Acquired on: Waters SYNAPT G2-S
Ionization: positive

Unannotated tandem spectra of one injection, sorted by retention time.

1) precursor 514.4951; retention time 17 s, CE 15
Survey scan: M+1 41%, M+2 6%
| m/z | rel. int. |
|---|---|
| 240.243 | 18 |
| 240.251 | 84 |
| 280.929 | 16 |
| 288.084 | 31 |
| 324.715 | 12 |
| 347.126 | 24 |
| 394.785 | 12 |
| 406.165 | 12 |
| 407.785 | 12 |
| 417.342 | 13 |
| 422.438 | 312 |
| 423.434 | 40 |
| 423.447 | 103 |
| 514.495 | 999 |

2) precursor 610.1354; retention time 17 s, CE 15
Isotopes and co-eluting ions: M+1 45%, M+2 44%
| m/z | rel. int. |
|---|---|
| 73.041 | 153 |
| 221.069 | 593 |
| 222.070 | 155 |
| 223.065 | 93 |
| 266.977 | 369 |
| 281.026 | 222 |
| 326.938 | 105 |
| 355.042 | 999 |
| 356.046 | 144 |
| 357.040 | 172 |
| 400.946 | 98 |
| 400.958 | 90 |
| 402.951 | 112 |
| 610.136 | 97 |

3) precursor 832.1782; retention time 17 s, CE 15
| m/z | rel. int. |
|---|---|
| 73.041 | 142 |
| 147.054 | 178 |
| 207.018 | 164 |
| 221.066 | 436 |
| 222.068 | 123 |
| 266.975 | 112 |
| 266.980 | 175 |
| 281.031 | 533 |
| 282.030 | 347 |
| 340.992 | 307 |
| 355.043 | 999 |
| 356.044 | 446 |
| 357.041 | 220 |
| 415.002 | 127 |

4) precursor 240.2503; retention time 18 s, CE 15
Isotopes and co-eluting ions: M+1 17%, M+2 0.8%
| m/z | rel. int. |
|---|---|
| 98.968 | 519 |
| 100.929 | 141 |
| 111.140 | 120 |
| 115.845 | 126 |
| 139.078 | 153 |
| 140.955 | 224 |
| 186.077 | 246 |
| 190.185 | 164 |
| 200.086 | 142 |
| 202.926 | 213 |
| 210.063 | 142 |
| 212.067 | 159 |
| 233.149 | 137 |
| 240.250 | 999 |

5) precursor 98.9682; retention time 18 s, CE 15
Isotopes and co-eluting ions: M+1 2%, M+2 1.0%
| m/z | rel. int. |
|---|---|
| 86.827 | 999 |

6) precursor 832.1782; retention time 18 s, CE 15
| m/z | rel. int. |
|---|---|
| 147.052 | 87 |
| 207.017 | 132 |
| 221.067 | 397 |
| 222.073 | 114 |
| 266.979 | 277 |
| 281.030 | 557 |
| 282.033 | 172 |
| 340.992 | 296 |
| 355.042 | 999 |
| 356.042 | 340 |
| 357.039 | 189 |
| 415.006 | 254 |
| 429.057 | 90 |
| 832.179 | 293 |

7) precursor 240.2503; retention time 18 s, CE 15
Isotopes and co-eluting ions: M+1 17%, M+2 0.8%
| m/z | rel. int. |
|---|---|
| 58.060 | 572 |
| 79.049 | 894 |
| 81.063 | 999 |
| 138.937 | 421 |
| 150.078 | 508 |
| 158.967 | 315 |
| 160.074 | 473 |
| 162.081 | 245 |
| 168.089 | 386 |
| 180.088 | 386 |
| 184.031 | 543 |
| 184.945 | 561 |
| 198.031 | 298 |
| 211.976 | 561 |

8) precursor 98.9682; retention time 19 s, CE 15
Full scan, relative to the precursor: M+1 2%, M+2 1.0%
| m/z | rel. int. |
|---|---|
| 85.047 | 999 |

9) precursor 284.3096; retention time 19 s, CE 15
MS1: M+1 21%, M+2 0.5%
| m/z | rel. int. |
|---|---|
| 55.044 | 97 |
| 106.080 | 78 |
| 138.988 | 131 |
| 147.087 | 68 |
| 154.854 | 66 |
| 162.082 | 112 |
| 173.088 | 68 |
| 185.057 | 92 |
| 185.091 | 151 |
| 215.137 | 209 |
| 249.967 | 90 |
| 255.796 | 83 |
| 266.975 | 121 |
| 284.307 | 999 |

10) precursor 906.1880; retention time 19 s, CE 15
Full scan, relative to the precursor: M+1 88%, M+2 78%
| m/z | rel. int. |
|---|---|
| 147.054 | 327 |
| 207.013 | 285 |
| 221.068 | 817 |
| 266.976 | 214 |
| 281.029 | 696 |
| 340.992 | 999 |
| 341.990 | 236 |
| 355.043 | 735 |
| 356.044 | 459 |
| 415.006 | 232 |
| 429.052 | 455 |
| 429.061 | 344 |
| 430.054 | 502 |
| 906.190 | 559 |

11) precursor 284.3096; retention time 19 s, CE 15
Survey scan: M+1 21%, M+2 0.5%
| m/z | rel. int. |
|---|---|
| 126.998 | 32 |
| 134.987 | 43 |
| 145.090 | 29 |
| 184.153 | 21 |
| 186.088 | 28 |
| 187.077 | 61 |
| 192.054 | 26 |
| 204.982 | 41 |
| 207.086 | 43 |
| 243.135 | 55 |
| 246.118 | 97 |
| 251.143 | 22 |
| 270.960 | 92 |
| 284.309 | 999 |

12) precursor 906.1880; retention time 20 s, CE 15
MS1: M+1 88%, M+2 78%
| m/z | rel. int. |
|---|---|
| 147.054 | 207 |
| 207.020 | 260 |
| 221.066 | 689 |
| 266.980 | 170 |
| 281.027 | 535 |
| 340.990 | 994 |
| 341.991 | 146 |
| 355.042 | 999 |
| 356.047 | 456 |
| 357.039 | 232 |
| 429.054 | 809 |
| 430.055 | 366 |
| 431.055 | 165 |
| 906.189 | 314 |

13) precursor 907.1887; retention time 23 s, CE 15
| m/z | rel. int. |
|---|---|
| 73.042 | 210 |
| 221.067 | 597 |
| 222.068 | 268 |
| 281.028 | 500 |
| 282.031 | 194 |
| 283.027 | 205 |
| 340.992 | 861 |
| 341.989 | 175 |
| 355.042 | 960 |
| 429.056 | 999 |
| 430.056 | 286 |
| 431.047 | 195 |
| 431.056 | 229 |
| 907.194 | 313 |

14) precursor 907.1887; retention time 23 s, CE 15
| m/z | rel. int. |
|---|---|
| 207.017 | 322 |
| 221.068 | 584 |
| 266.977 | 538 |
| 281.030 | 516 |
| 340.992 | 999 |
| 341.993 | 263 |
| 342.987 | 144 |
| 355.034 | 174 |
| 355.043 | 589 |
| 356.041 | 533 |
| 429.056 | 704 |
| 430.058 | 413 |
| 431.054 | 181 |
| 907.187 | 484 |

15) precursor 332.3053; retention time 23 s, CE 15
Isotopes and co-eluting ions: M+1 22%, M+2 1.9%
| m/z | rel. int. |
|---|---|
| 91.047 | 256 |
| 92.050 | 17 |
| 240.251 | 535 |
| 241.254 | 91 |
| 332.306 | 999 |

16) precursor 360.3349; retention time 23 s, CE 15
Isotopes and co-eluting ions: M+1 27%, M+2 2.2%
| m/z | rel. int. |
|---|---|
| 91.048 | 116 |
| 134.091 | 19 |
| 268.279 | 418 |
| 269.282 | 142 |
| 360.335 | 999 |

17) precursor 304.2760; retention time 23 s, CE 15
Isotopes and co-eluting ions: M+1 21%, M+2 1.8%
| m/z | rel. int. |
|---|---|
| 91.048 | 309 |
| 93.055 | 34 |
| 96.050 | 26 |
| 103.049 | 24 |
| 180.919 | 45 |
| 212.222 | 665 |
| 213.228 | 52 |
| 239.133 | 22 |
| 290.150 | 35 |
| 304.276 | 999 |

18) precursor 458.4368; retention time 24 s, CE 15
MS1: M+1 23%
| m/z | rel. int. |
|---|---|
| 58.062 | 27 |
| 91.049 | 38 |
| 198.208 | 25 |
| 200.102 | 31 |
| 212.222 | 180 |
| 213.224 | 117 |
| 301.153 | 34 |
| 340.991 | 32 |
| 366.381 | 696 |
| 367.385 | 176 |
| 376.074 | 30 |
| 399.358 | 25 |
| 458.435 | 999 |

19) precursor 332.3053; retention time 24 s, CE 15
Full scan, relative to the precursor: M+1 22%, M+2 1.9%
| m/z | rel. int. |
|---|---|
| 91.048 | 184 |
| 240.250 | 513 |
| 241.255 | 94 |
| 332.305 | 999 |

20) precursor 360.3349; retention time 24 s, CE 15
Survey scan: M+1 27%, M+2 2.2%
| m/z | rel. int. |
|---|---|
| 91.048 | 138 |
| 92.050 | 12 |
| 142.079 | 13 |
| 268.279 | 380 |
| 269.276 | 17 |
| 269.285 | 68 |
| 360.335 | 999 |

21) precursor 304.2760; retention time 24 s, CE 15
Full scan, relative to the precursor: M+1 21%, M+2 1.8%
| m/z | rel. int. |
|---|---|
| 65.036 | 49 |
| 91.047 | 499 |
| 92.051 | 75 |
| 165.120 | 30 |
| 202.953 | 55 |
| 212.222 | 999 |
| 213.225 | 176 |
| 261.097 | 38 |
| 304.276 | 902 |

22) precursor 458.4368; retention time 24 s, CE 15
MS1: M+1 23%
| m/z | rel. int. |
|---|---|
| 79.984 | 29 |
| 91.046 | 22 |
| 110.066 | 23 |
| 199.210 | 42 |
| 207.016 | 26 |
| 212.219 | 240 |
| 213.220 | 20 |
| 214.228 | 34 |
| 246.087 | 32 |
| 277.755 | 72 |
| 366.371 | 126 |
| 366.382 | 525 |
| 367.383 | 133 |
| 458.436 | 999 |

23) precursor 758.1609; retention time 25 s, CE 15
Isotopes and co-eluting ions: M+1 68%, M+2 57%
| m/z | rel. int. |
|---|---|
| 147.054 | 349 |
| 207.014 | 170 |
| 221.067 | 267 |
| 281.030 | 999 |
| 282.031 | 186 |
| 283.027 | 131 |
| 326.940 | 126 |
| 340.990 | 350 |
| 341.996 | 115 |
| 355.041 | 169 |
| 415.008 | 142 |
| 429.054 | 125 |
| 504.069 | 123 |
| 758.157 | 173 |

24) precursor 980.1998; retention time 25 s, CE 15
| m/z | rel. int. |
|---|---|
| 73.041 | 173 |
| 147.054 | 158 |
| 207.017 | 311 |
| 221.069 | 445 |
| 266.976 | 301 |
| 281.029 | 999 |
| 282.031 | 240 |
| 340.991 | 446 |
| 341.991 | 247 |
| 355.041 | 561 |
| 356.043 | 250 |
| 429.055 | 631 |
| 503.070 | 366 |
| 980.208 | 318 |

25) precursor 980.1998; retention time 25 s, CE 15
| m/z | rel. int. |
|---|---|
| 207.017 | 229 |
| 221.069 | 507 |
| 281.028 | 999 |
| 282.033 | 166 |
| 340.991 | 489 |
| 341.985 | 147 |
| 341.993 | 161 |
| 355.042 | 574 |
| 356.045 | 152 |
| 357.042 | 167 |
| 415.007 | 221 |
| 429.048 | 144 |
| 503.066 | 166 |
| 980.196 | 612 |

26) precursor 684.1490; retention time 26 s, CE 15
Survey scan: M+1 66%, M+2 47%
| m/z | rel. int. |
|---|---|
| 73.040 | 173 |
| 207.015 | 159 |
| 207.020 | 156 |
| 221.067 | 450 |
| 266.975 | 146 |
| 281.029 | 269 |
| 324.961 | 156 |
| 340.991 | 999 |
| 341.987 | 214 |
| 355.043 | 393 |
| 357.039 | 162 |
| 429.057 | 509 |
| 430.056 | 300 |
| 684.154 | 239 |

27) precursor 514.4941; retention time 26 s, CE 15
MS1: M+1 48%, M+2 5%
| m/z | rel. int. |
|---|---|
| 239.253 | 18 |
| 240.251 | 245 |
| 241.251 | 22 |
| 268.279 | 18 |
| 333.288 | 17 |
| 345.107 | 36 |
| 368.164 | 17 |
| 375.164 | 30 |
| 422.439 | 303 |
| 423.443 | 115 |
| 459.385 | 20 |
| 480.706 | 15 |
| 505.446 | 18 |
| 514.494 | 999 |

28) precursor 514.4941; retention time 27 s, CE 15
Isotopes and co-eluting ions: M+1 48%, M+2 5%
| m/z | rel. int. |
|---|---|
| 134.079 | 21 |
| 152.071 | 18 |
| 240.248 | 206 |
| 241.255 | 35 |
| 242.255 | 17 |
| 253.072 | 18 |
| 316.988 | 18 |
| 330.356 | 35 |
| 393.801 | 22 |
| 422.222 | 25 |
| 422.438 | 377 |
| 423.445 | 58 |
| 453.348 | 22 |
| 514.494 | 999 |

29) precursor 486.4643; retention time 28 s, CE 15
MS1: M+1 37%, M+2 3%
| m/z | rel. int. |
|---|---|
| 80.942 | 30 |
| 84.012 | 50 |
| 111.140 | 38 |
| 158.060 | 28 |
| 174.074 | 32 |
| 212.221 | 131 |
| 222.273 | 41 |
| 245.120 | 60 |
| 250.888 | 30 |
| 352.132 | 38 |
| 394.405 | 331 |
| 394.414 | 89 |
| 395.416 | 183 |
| 486.465 | 999 |

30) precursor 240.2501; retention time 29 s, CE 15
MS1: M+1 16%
| m/z | rel. int. |
|---|---|
| 74.925 | 89 |
| 123.080 | 89 |
| 130.041 | 173 |
| 135.068 | 188 |
| 158.966 | 252 |
| 162.092 | 74 |
| 180.092 | 94 |
| 186.005 | 183 |
| 197.072 | 153 |
| 197.119 | 133 |
| 202.095 | 148 |
| 229.246 | 79 |
| 240.247 | 790 |
| 240.253 | 999 |

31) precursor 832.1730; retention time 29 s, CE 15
| m/z | rel. int. |
|---|---|
| 147.054 | 138 |
| 207.017 | 245 |
| 221.066 | 183 |
| 221.071 | 133 |
| 222.068 | 125 |
| 266.981 | 265 |
| 281.029 | 911 |
| 340.986 | 134 |
| 341.989 | 182 |
| 355.040 | 999 |
| 356.046 | 282 |
| 357.036 | 145 |
| 415.003 | 169 |
| 832.177 | 359 |

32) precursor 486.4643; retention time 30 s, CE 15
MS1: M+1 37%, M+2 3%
| m/z | rel. int. |
|---|---|
| 80.942 | 22 |
| 113.101 | 25 |
| 198.207 | 23 |
| 212.218 | 41 |
| 240.247 | 26 |
| 240.253 | 85 |
| 242.104 | 26 |
| 265.045 | 23 |
| 373.050 | 28 |
| 394.409 | 401 |
| 395.117 | 38 |
| 395.420 | 43 |
| 428.475 | 29 |
| 486.465 | 999 |

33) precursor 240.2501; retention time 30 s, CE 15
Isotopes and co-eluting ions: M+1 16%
| m/z | rel. int. |
|---|---|
| 67.051 | 139 |
| 109.051 | 135 |
| 117.047 | 84 |
| 119.078 | 123 |
| 132.057 | 68 |
| 140.958 | 84 |
| 153.077 | 223 |
| 158.966 | 88 |
| 167.061 | 203 |
| 185.071 | 76 |
| 197.067 | 96 |
| 214.061 | 147 |
| 240.248 | 999 |

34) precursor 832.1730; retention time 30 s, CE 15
| m/z | rel. int. |
|---|---|
| 207.015 | 123 |
| 221.066 | 297 |
| 222.065 | 105 |
| 266.978 | 231 |
| 267.979 | 131 |
| 281.030 | 729 |
| 282.035 | 163 |
| 340.995 | 140 |
| 355.042 | 999 |
| 356.041 | 297 |
| 357.040 | 262 |
| 416.000 | 106 |
| 832.162 | 137 |
| 832.182 | 147 |

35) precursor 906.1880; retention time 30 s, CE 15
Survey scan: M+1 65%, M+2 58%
| m/z | rel. int. |
|---|---|
| 73.042 | 189 |
| 147.056 | 155 |
| 207.017 | 243 |
| 221.066 | 482 |
| 266.979 | 185 |
| 281.030 | 555 |
| 282.031 | 199 |
| 340.992 | 960 |
| 355.041 | 716 |
| 356.043 | 220 |
| 429.054 | 999 |
| 430.054 | 315 |
| 431.050 | 187 |
| 906.192 | 342 |

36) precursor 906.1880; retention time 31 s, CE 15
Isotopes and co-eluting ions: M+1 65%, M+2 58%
| m/z | rel. int. |
|---|---|
| 147.053 | 113 |
| 207.015 | 190 |
| 221.067 | 618 |
| 221.074 | 128 |
| 266.982 | 184 |
| 281.029 | 794 |
| 282.030 | 156 |
| 340.991 | 874 |
| 341.989 | 254 |
| 355.042 | 999 |
| 357.043 | 167 |
| 429.057 | 607 |
| 430.054 | 324 |
| 906.188 | 505 |

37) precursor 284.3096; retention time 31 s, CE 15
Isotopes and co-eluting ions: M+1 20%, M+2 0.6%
| m/z | rel. int. |
|---|---|
| 51.951 | 188 |
| 95.921 | 255 |
| 107.898 | 148 |
| 116.924 | 233 |
| 173.042 | 143 |
| 204.968 | 305 |
| 212.047 | 121 |
| 223.026 | 206 |
| 224.896 | 291 |
| 228.769 | 130 |
| 248.117 | 206 |
| 250.946 | 143 |
| 255.825 | 251 |
| 284.309 | 999 |

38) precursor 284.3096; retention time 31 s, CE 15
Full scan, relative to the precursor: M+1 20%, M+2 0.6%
| m/z | rel. int. |
|---|---|
| 93.065 | 59 |
| 140.113 | 36 |
| 149.087 | 89 |
| 173.106 | 133 |
| 186.960 | 38 |
| 218.031 | 40 |
| 232.092 | 53 |
| 241.046 | 38 |
| 247.067 | 77 |
| 250.946 | 61 |
| 251.035 | 38 |
| 260.197 | 46 |
| 266.979 | 67 |
| 284.308 | 999 |

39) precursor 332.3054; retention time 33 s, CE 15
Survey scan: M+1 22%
| m/z | rel. int. |
|---|---|
| 91.048 | 210 |
| 240.250 | 492 |
| 241.253 | 109 |
| 332.305 | 999 |

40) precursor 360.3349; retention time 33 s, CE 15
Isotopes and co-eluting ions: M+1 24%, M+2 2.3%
| m/z | rel. int. |
|---|---|
| 91.047 | 185 |
| 92.050 | 28 |
| 93.062 | 13 |
| 268.279 | 366 |
| 269.282 | 107 |
| 320.982 | 16 |
| 342.989 | 14 |
| 360.335 | 999 |

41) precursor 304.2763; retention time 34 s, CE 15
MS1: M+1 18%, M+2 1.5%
| m/z | rel. int. |
|---|---|
| 91.047 | 579 |
| 92.051 | 50 |
| 193.061 | 22 |
| 212.221 | 678 |
| 213.225 | 83 |
| 214.237 | 21 |
| 227.863 | 23 |
| 259.114 | 20 |
| 286.921 | 23 |
| 304.278 | 999 |

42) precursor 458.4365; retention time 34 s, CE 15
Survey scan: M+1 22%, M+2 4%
| m/z | rel. int. |
|---|---|
| 58.063 | 44 |
| 109.093 | 29 |
| 212.220 | 175 |
| 212.229 | 24 |
| 213.224 | 59 |
| 348.794 | 26 |
| 366.383 | 804 |
| 367.386 | 102 |
| 458.437 | 999 |

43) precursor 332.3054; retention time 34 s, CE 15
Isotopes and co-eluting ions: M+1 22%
| m/z | rel. int. |
|---|---|
| 91.047 | 205 |
| 92.050 | 21 |
| 240.250 | 544 |
| 241.254 | 80 |
| 332.306 | 999 |

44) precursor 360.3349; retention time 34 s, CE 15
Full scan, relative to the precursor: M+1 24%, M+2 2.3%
| m/z | rel. int. |
|---|---|
| 91.048 | 163 |
| 134.089 | 20 |
| 268.279 | 464 |
| 269.276 | 21 |
| 269.282 | 56 |
| 360.335 | 999 |

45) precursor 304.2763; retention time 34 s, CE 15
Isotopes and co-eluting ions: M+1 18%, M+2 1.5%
| m/z | rel. int. |
|---|---|
| 72.077 | 21 |
| 91.047 | 311 |
| 133.094 | 24 |
| 202.984 | 43 |
| 212.222 | 599 |
| 213.215 | 20 |
| 213.220 | 27 |
| 213.228 | 52 |
| 219.114 | 19 |
| 250.953 | 22 |
| 304.276 | 999 |

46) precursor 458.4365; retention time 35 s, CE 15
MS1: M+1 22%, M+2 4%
| m/z | rel. int. |
|---|---|
| 91.046 | 42 |
| 107.041 | 25 |
| 212.220 | 181 |
| 212.225 | 112 |
| 213.224 | 36 |
| 307.139 | 30 |
| 358.652 | 35 |
| 365.044 | 19 |
| 365.123 | 22 |
| 366.381 | 599 |
| 367.378 | 65 |
| 367.386 | 232 |
| 440.256 | 24 |
| 458.435 | 999 |

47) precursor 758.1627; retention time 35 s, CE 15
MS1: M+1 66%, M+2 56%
| m/z | rel. int. |
|---|---|
| 147.054 | 300 |
| 207.016 | 148 |
| 221.069 | 241 |
| 266.978 | 180 |
| 281.030 | 999 |
| 282.029 | 250 |
| 326.940 | 309 |
| 340.993 | 622 |
| 355.044 | 189 |
| 356.042 | 170 |
| 415.004 | 183 |
| 429.054 | 233 |
| 503.070 | 194 |
| 758.158 | 262 |

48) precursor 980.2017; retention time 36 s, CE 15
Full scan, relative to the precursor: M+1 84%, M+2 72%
| m/z | rel. int. |
|---|---|
| 147.056 | 150 |
| 207.016 | 238 |
| 221.068 | 330 |
| 281.030 | 999 |
| 282.029 | 282 |
| 326.940 | 101 |
| 340.990 | 600 |
| 341.989 | 109 |
| 355.041 | 475 |
| 356.038 | 122 |
| 415.005 | 161 |
| 429.056 | 397 |
| 980.196 | 275 |
| 980.212 | 167 |

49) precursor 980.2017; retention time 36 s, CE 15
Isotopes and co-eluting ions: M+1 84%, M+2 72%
| m/z | rel. int. |
|---|---|
| 147.055 | 360 |
| 207.014 | 232 |
| 221.066 | 597 |
| 221.072 | 266 |
| 281.029 | 999 |
| 340.990 | 657 |
| 341.000 | 304 |
| 341.998 | 329 |
| 342.990 | 418 |
| 355.041 | 697 |
| 356.045 | 356 |
| 429.056 | 617 |
| 503.065 | 306 |
| 980.203 | 621 |

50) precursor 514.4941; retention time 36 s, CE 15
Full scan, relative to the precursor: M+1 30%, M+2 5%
| m/z | rel. int. |
|---|---|
| 91.101 | 24 |
| 226.237 | 81 |
| 239.242 | 20 |
| 240.249 | 173 |
| 240.257 | 42 |
| 241.254 | 40 |
| 383.245 | 20 |
| 422.409 | 21 |
| 422.438 | 385 |
| 423.438 | 85 |
| 423.453 | 67 |
| 424.438 | 23 |
| 452.162 | 20 |
| 514.494 | 999 |

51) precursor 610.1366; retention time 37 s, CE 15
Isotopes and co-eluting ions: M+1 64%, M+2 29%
| m/z | rel. int. |
|---|---|
| 147.056 | 260 |
| 221.067 | 374 |
| 222.070 | 111 |
| 265.000 | 130 |
| 266.979 | 557 |
| 267.974 | 132 |
| 268.973 | 128 |
| 281.030 | 622 |
| 326.945 | 194 |
| 329.274 | 111 |
| 355.042 | 999 |
| 356.044 | 418 |
| 357.037 | 264 |
| 400.953 | 123 |

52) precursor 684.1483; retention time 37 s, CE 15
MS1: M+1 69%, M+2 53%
| m/z | rel. int. |
|---|---|
| 147.056 | 138 |
| 207.016 | 390 |
| 221.067 | 434 |
| 266.981 | 137 |
| 281.029 | 181 |
| 340.991 | 999 |
| 341.992 | 436 |
| 342.991 | 127 |
| 355.042 | 517 |
| 400.953 | 135 |
| 429.056 | 564 |
| 430.055 | 292 |
| 431.056 | 253 |
| 684.144 | 126 |

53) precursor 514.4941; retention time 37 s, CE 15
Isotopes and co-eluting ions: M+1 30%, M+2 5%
| m/z | rel. int. |
|---|---|
| 91.048 | 27 |
| 226.237 | 21 |
| 240.245 | 59 |
| 240.254 | 99 |
| 254.074 | 34 |
| 256.090 | 20 |
| 268.281 | 20 |
| 337.267 | 32 |
| 370.167 | 22 |
| 422.440 | 584 |
| 423.443 | 120 |
| 509.210 | 18 |
| 514.495 | 999 |

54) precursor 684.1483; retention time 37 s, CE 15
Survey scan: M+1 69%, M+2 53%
| m/z | rel. int. |
|---|---|
| 73.041 | 150 |
| 147.054 | 173 |
| 207.017 | 301 |
| 221.066 | 256 |
| 266.980 | 412 |
| 281.027 | 200 |
| 340.990 | 999 |
| 341.993 | 356 |
| 355.041 | 172 |
| 356.044 | 157 |
| 429.055 | 641 |
| 430.060 | 269 |
| 431.056 | 146 |
| 684.148 | 399 |

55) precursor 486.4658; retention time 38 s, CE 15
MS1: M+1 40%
| m/z | rel. int. |
|---|---|
| 58.082 | 38 |
| 85.036 | 36 |
| 212.220 | 235 |
| 222.875 | 38 |
| 240.251 | 139 |
| 241.254 | 55 |
| 280.716 | 35 |
| 342.188 | 40 |
| 348.185 | 58 |
| 351.054 | 35 |
| 394.412 | 483 |
| 395.412 | 124 |
| 395.418 | 61 |
| 486.465 | 999 |

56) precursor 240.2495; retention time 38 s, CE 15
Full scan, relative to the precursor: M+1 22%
| m/z | rel. int. |
|---|---|
| 54.981 | 61 |
| 55.079 | 70 |
| 64.944 | 39 |
| 93.881 | 999 |
| 98.968 | 119 |
| 105.063 | 34 |
| 171.165 | 49 |
| 181.073 | 80 |
| 182.232 | 42 |
| 200.975 | 37 |
| 210.973 | 31 |
| 237.836 | 63 |
| 240.250 | 234 |

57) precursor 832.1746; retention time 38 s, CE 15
| m/z | rel. int. |
|---|---|
| 147.054 | 114 |
| 207.016 | 138 |
| 221.069 | 355 |
| 266.979 | 156 |
| 281.028 | 630 |
| 282.026 | 108 |
| 282.034 | 123 |
| 326.936 | 111 |
| 340.990 | 379 |
| 355.041 | 999 |
| 356.045 | 330 |
| 357.044 | 152 |
| 415.002 | 121 |
| 832.168 | 192 |

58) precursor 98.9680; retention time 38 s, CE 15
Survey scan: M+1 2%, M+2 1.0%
| m/z | rel. int. |
|---|---|
| 60.077 | 999 |

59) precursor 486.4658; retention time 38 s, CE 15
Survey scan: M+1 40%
| m/z | rel. int. |
|---|---|
| 91.046 | 49 |
| 212.222 | 167 |
| 240.251 | 62 |
| 241.257 | 57 |
| 244.752 | 38 |
| 247.023 | 32 |
| 354.333 | 30 |
| 384.913 | 28 |
| 394.411 | 367 |
| 395.411 | 31 |
| 395.418 | 61 |
| 396.416 | 80 |
| 400.943 | 35 |
| 486.464 | 999 |

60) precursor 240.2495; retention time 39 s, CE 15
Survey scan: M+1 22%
| m/z | rel. int. |
|---|---|
| 67.052 | 151 |
| 98.968 | 48 |
| 109.093 | 93 |
| 115.043 | 64 |
| 136.084 | 77 |
| 138.085 | 67 |
| 151.062 | 112 |
| 156.049 | 161 |
| 163.063 | 100 |
| 187.074 | 103 |
| 212.023 | 90 |
| 215.098 | 77 |
| 223.202 | 106 |
| 240.250 | 999 |

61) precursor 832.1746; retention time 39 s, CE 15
| m/z | rel. int. |
|---|---|
| 221.067 | 363 |
| 266.978 | 250 |
| 281.028 | 416 |
| 282.030 | 66 |
| 282.035 | 72 |
| 327.940 | 53 |
| 340.990 | 218 |
| 341.985 | 52 |
| 355.043 | 999 |
| 356.042 | 338 |
| 356.049 | 139 |
| 415.002 | 82 |
| 832.168 | 191 |
| 832.183 | 66 |

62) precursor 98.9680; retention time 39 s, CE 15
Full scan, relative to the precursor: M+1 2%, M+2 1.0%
| m/z | rel. int. |
|---|---|
| 77.314 | 999 |

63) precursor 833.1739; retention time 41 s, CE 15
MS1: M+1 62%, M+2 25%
| m/z | rel. int. |
|---|---|
| 147.055 | 453 |
| 221.066 | 345 |
| 222.070 | 213 |
| 266.978 | 263 |
| 281.030 | 999 |
| 282.032 | 288 |
| 283.032 | 273 |
| 340.985 | 235 |
| 340.995 | 366 |
| 355.038 | 680 |
| 355.045 | 796 |
| 356.040 | 276 |
| 357.045 | 321 |
| 833.177 | 264 |

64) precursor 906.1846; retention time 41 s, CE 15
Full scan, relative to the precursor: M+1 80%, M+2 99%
| m/z | rel. int. |
|---|---|
| 147.054 | 133 |
| 221.068 | 582 |
| 266.980 | 179 |
| 281.024 | 255 |
| 281.031 | 370 |
| 340.988 | 568 |
| 340.997 | 568 |
| 341.995 | 150 |
| 342.989 | 204 |
| 355.044 | 585 |
| 356.044 | 605 |
| 429.055 | 999 |
| 430.061 | 181 |
| 906.191 | 373 |

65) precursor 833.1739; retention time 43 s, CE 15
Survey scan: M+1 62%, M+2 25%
| m/z | rel. int. |
|---|---|
| 221.068 | 323 |
| 222.068 | 141 |
| 266.979 | 326 |
| 267.981 | 142 |
| 281.027 | 279 |
| 281.038 | 230 |
| 282.029 | 181 |
| 340.993 | 232 |
| 355.042 | 999 |
| 356.043 | 309 |
| 357.046 | 158 |
| 358.044 | 175 |
| 415.004 | 179 |
| 833.177 | 285 |

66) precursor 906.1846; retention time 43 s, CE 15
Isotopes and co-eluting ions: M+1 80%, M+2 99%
| m/z | rel. int. |
|---|---|
| 207.015 | 169 |
| 221.066 | 522 |
| 221.072 | 155 |
| 222.068 | 126 |
| 266.977 | 201 |
| 281.029 | 521 |
| 340.992 | 999 |
| 355.042 | 932 |
| 356.043 | 363 |
| 357.042 | 141 |
| 429.055 | 864 |
| 430.054 | 509 |
| 431.047 | 157 |
| 906.187 | 265 |

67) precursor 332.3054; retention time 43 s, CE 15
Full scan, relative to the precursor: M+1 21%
| m/z | rel. int. |
|---|---|
| 58.061 | 18 |
| 91.047 | 208 |
| 92.050 | 20 |
| 240.250 | 497 |
| 241.254 | 111 |
| 332.305 | 999 |

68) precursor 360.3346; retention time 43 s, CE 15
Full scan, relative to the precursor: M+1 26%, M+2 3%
| m/z | rel. int. |
|---|---|
| 79.902 | 17 |
| 91.048 | 142 |
| 92.051 | 19 |
| 268.280 | 374 |
| 269.279 | 51 |
| 269.286 | 43 |
| 270.285 | 14 |
| 360.334 | 999 |

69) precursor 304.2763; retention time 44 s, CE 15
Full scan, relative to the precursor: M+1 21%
| m/z | rel. int. |
|---|---|
| 58.060 | 58 |
| 91.048 | 379 |
| 92.051 | 60 |
| 212.220 | 781 |
| 213.223 | 80 |
| 215.120 | 24 |
| 304.276 | 999 |

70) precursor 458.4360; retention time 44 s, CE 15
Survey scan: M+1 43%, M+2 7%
| m/z | rel. int. |
|---|---|
| 177.930 | 26 |
| 212.217 | 233 |
| 213.227 | 23 |
| 268.276 | 24 |
| 277.999 | 19 |
| 305.278 | 24 |
| 319.761 | 31 |
| 355.226 | 25 |
| 366.380 | 526 |
| 366.778 | 28 |
| 367.080 | 20 |
| 367.382 | 153 |
| 367.394 | 51 |
| 458.436 | 999 |

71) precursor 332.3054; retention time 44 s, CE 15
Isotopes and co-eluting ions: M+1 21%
| m/z | rel. int. |
|---|---|
| 91.048 | 217 |
| 92.051 | 24 |
| 240.250 | 472 |
| 241.253 | 109 |
| 332.305 | 999 |

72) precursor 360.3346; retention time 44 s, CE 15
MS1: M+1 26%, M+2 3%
| m/z | rel. int. |
|---|---|
| 91.047 | 151 |
| 268.279 | 448 |
| 269.281 | 74 |
| 360.335 | 999 |

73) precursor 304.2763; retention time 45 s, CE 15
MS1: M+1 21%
| m/z | rel. int. |
|---|---|
| 91.048 | 334 |
| 92.050 | 38 |
| 212.221 | 746 |
| 213.224 | 71 |
| 213.229 | 99 |
| 214.231 | 26 |
| 266.975 | 48 |
| 304.276 | 999 |

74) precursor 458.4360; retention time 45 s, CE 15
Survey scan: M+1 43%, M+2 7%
| m/z | rel. int. |
|---|---|
| 58.062 | 20 |
| 91.047 | 69 |
| 92.050 | 22 |
| 94.059 | 20 |
| 175.066 | 29 |
| 212.219 | 202 |
| 213.223 | 55 |
| 255.732 | 19 |
| 261.101 | 20 |
| 340.968 | 27 |
| 366.381 | 389 |
| 367.385 | 133 |
| 368.387 | 34 |
| 458.437 | 999 |

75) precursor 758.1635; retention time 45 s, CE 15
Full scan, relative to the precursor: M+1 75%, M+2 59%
| m/z | rel. int. |
|---|---|
| 147.053 | 183 |
| 207.017 | 157 |
| 221.068 | 339 |
| 281.028 | 999 |
| 282.031 | 210 |
| 326.941 | 134 |
| 340.989 | 507 |
| 342.987 | 147 |
| 355.040 | 273 |
| 415.004 | 180 |
| 416.004 | 161 |
| 429.055 | 286 |
| 758.156 | 311 |
| 758.169 | 318 |

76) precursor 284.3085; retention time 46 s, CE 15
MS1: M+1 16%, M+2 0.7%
| m/z | rel. int. |
|---|---|
| 97.053 | 82 |
| 129.914 | 72 |
| 175.011 | 247 |
| 175.132 | 78 |
| 186.958 | 86 |
| 187.080 | 129 |
| 228.097 | 110 |
| 251.949 | 119 |
| 251.965 | 84 |
| 256.737 | 74 |
| 270.148 | 84 |
| 275.116 | 66 |
| 282.246 | 64 |
| 284.309 | 999 |

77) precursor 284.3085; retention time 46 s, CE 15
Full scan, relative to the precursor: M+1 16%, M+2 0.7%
| m/z | rel. int. |
|---|---|
| 51.062 | 47 |
| 94.057 | 58 |
| 116.923 | 138 |
| 147.072 | 54 |
| 159.080 | 50 |
| 160.113 | 70 |
| 180.984 | 97 |
| 204.972 | 58 |
| 205.091 | 85 |
| 205.966 | 52 |
| 229.131 | 54 |
| 241.049 | 43 |
| 246.849 | 43 |
| 284.310 | 999 |

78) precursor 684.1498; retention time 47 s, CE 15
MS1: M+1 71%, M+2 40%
| m/z | rel. int. |
|---|---|
| 73.042 | 170 |
| 147.056 | 157 |
| 207.015 | 464 |
| 221.067 | 516 |
| 266.978 | 174 |
| 281.027 | 316 |
| 340.992 | 999 |
| 341.993 | 351 |
| 342.989 | 230 |
| 355.042 | 516 |
| 429.054 | 820 |
| 430.054 | 305 |
| 431.055 | 216 |
| 684.152 | 318 |

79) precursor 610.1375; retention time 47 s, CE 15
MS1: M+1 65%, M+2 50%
| m/z | rel. int. |
|---|---|
| 73.042 | 81 |
| 147.053 | 184 |
| 221.068 | 137 |
| 222.069 | 119 |
| 266.979 | 494 |
| 268.975 | 128 |
| 281.029 | 324 |
| 282.026 | 84 |
| 297.134 | 59 |
| 355.043 | 999 |
| 356.043 | 393 |
| 357.042 | 133 |
| 400.955 | 156 |
| 610.130 | 99 |

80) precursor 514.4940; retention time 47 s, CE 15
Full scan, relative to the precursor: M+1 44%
| m/z | rel. int. |
|---|---|
| 55.909 | 22 |
| 91.048 | 43 |
| 112.886 | 33 |
| 240.249 | 350 |
| 240.802 | 20 |
| 241.252 | 54 |
| 254.267 | 32 |
| 422.439 | 571 |
| 423.439 | 245 |
| 423.448 | 93 |
| 424.443 | 18 |
| 424.451 | 46 |
| 459.145 | 21 |
| 514.495 | 999 |

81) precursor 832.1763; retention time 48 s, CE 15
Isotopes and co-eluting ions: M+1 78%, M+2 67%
| m/z | rel. int. |
|---|---|
| 207.015 | 153 |
| 221.063 | 123 |
| 266.979 | 402 |
| 281.029 | 835 |
| 282.031 | 196 |
| 326.940 | 223 |
| 340.991 | 191 |
| 355.043 | 999 |
| 356.038 | 223 |
| 357.043 | 129 |
| 400.953 | 146 |
| 415.000 | 124 |
| 429.056 | 217 |
| 832.171 | 357 |

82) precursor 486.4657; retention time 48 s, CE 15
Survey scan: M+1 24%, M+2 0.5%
| m/z | rel. int. |
|---|---|
| 55.894 | 90 |
| 91.046 | 42 |
| 212.223 | 112 |
| 213.223 | 44 |
| 240.248 | 51 |
| 240.252 | 51 |
| 311.260 | 45 |
| 324.386 | 44 |
| 365.119 | 52 |
| 394.391 | 53 |
| 394.409 | 378 |
| 395.415 | 98 |
| 448.706 | 40 |
| 486.466 | 999 |

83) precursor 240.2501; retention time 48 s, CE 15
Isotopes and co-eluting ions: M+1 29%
| m/z | rel. int. |
|---|---|
| 76.890 | 57 |
| 82.060 | 98 |
| 97.067 | 149 |
| 98.967 | 95 |
| 110.052 | 210 |
| 115.043 | 95 |
| 120.083 | 71 |
| 158.074 | 57 |
| 159.966 | 112 |
| 180.926 | 71 |
| 218.228 | 64 |
| 221.151 | 98 |
| 225.072 | 68 |
| 240.250 | 999 |

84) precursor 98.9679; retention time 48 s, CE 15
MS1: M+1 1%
| m/z | rel. int. |
|---|---|
| 61.077 | 999 |

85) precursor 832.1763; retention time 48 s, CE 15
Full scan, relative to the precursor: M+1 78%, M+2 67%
| m/z | rel. int. |
|---|---|
| 73.042 | 265 |
| 207.017 | 215 |
| 221.068 | 539 |
| 222.070 | 203 |
| 266.979 | 447 |
| 281.027 | 579 |
| 282.023 | 158 |
| 282.033 | 160 |
| 283.022 | 205 |
| 340.993 | 273 |
| 355.042 | 999 |
| 356.039 | 359 |
| 357.039 | 276 |
| 832.174 | 362 |

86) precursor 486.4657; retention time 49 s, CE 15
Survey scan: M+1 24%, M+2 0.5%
| m/z | rel. int. |
|---|---|
| 91.046 | 41 |
| 101.999 | 38 |
| 147.055 | 48 |
| 176.103 | 31 |
| 212.220 | 71 |
| 213.225 | 44 |
| 227.741 | 32 |
| 240.247 | 55 |
| 240.256 | 39 |
| 365.119 | 38 |
| 394.408 | 565 |
| 395.400 | 58 |
| 395.414 | 360 |
| 486.463 | 999 |

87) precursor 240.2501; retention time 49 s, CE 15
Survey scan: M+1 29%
| m/z | rel. int. |
|---|---|
| 82.058 | 87 |
| 132.165 | 535 |
| 134.058 | 131 |
| 140.136 | 63 |
| 158.963 | 83 |
| 163.067 | 119 |
| 186.067 | 127 |
| 240.250 | 999 |

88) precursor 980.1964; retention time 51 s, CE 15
| m/z | rel. int. |
|---|---|
| 147.054 | 256 |
| 207.014 | 319 |
| 221.068 | 513 |
| 266.979 | 291 |
| 281.029 | 999 |
| 340.994 | 467 |
| 355.040 | 555 |
| 355.048 | 210 |
| 357.046 | 189 |
| 415.004 | 266 |
| 429.056 | 671 |
| 503.066 | 290 |
| 504.071 | 171 |
| 980.197 | 450 |

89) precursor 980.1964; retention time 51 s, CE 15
| m/z | rel. int. |
|---|---|
| 73.043 | 211 |
| 147.054 | 295 |
| 207.016 | 517 |
| 221.065 | 949 |
| 281.029 | 999 |
| 340.990 | 855 |
| 341.991 | 475 |
| 355.042 | 682 |
| 355.050 | 191 |
| 356.038 | 358 |
| 429.054 | 710 |
| 430.057 | 413 |
| 503.072 | 408 |
| 980.201 | 750 |

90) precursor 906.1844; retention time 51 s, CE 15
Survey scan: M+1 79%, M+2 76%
| m/z | rel. int. |
|---|---|
| 207.016 | 366 |
| 221.069 | 627 |
| 266.978 | 276 |
| 281.029 | 468 |
| 340.991 | 686 |
| 341.991 | 453 |
| 342.988 | 165 |
| 355.042 | 999 |
| 356.046 | 342 |
| 357.041 | 135 |
| 429.051 | 588 |
| 430.052 | 351 |
| 431.053 | 153 |
| 906.188 | 552 |

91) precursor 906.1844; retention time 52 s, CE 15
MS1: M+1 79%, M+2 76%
| m/z | rel. int. |
|---|---|
| 73.042 | 280 |
| 207.016 | 317 |
| 221.066 | 691 |
| 266.979 | 328 |
| 267.980 | 193 |
| 281.031 | 594 |
| 282.031 | 259 |
| 340.991 | 539 |
| 355.043 | 999 |
| 357.039 | 255 |
| 429.053 | 599 |
| 430.055 | 483 |
| 906.182 | 417 |
| 906.197 | 329 |
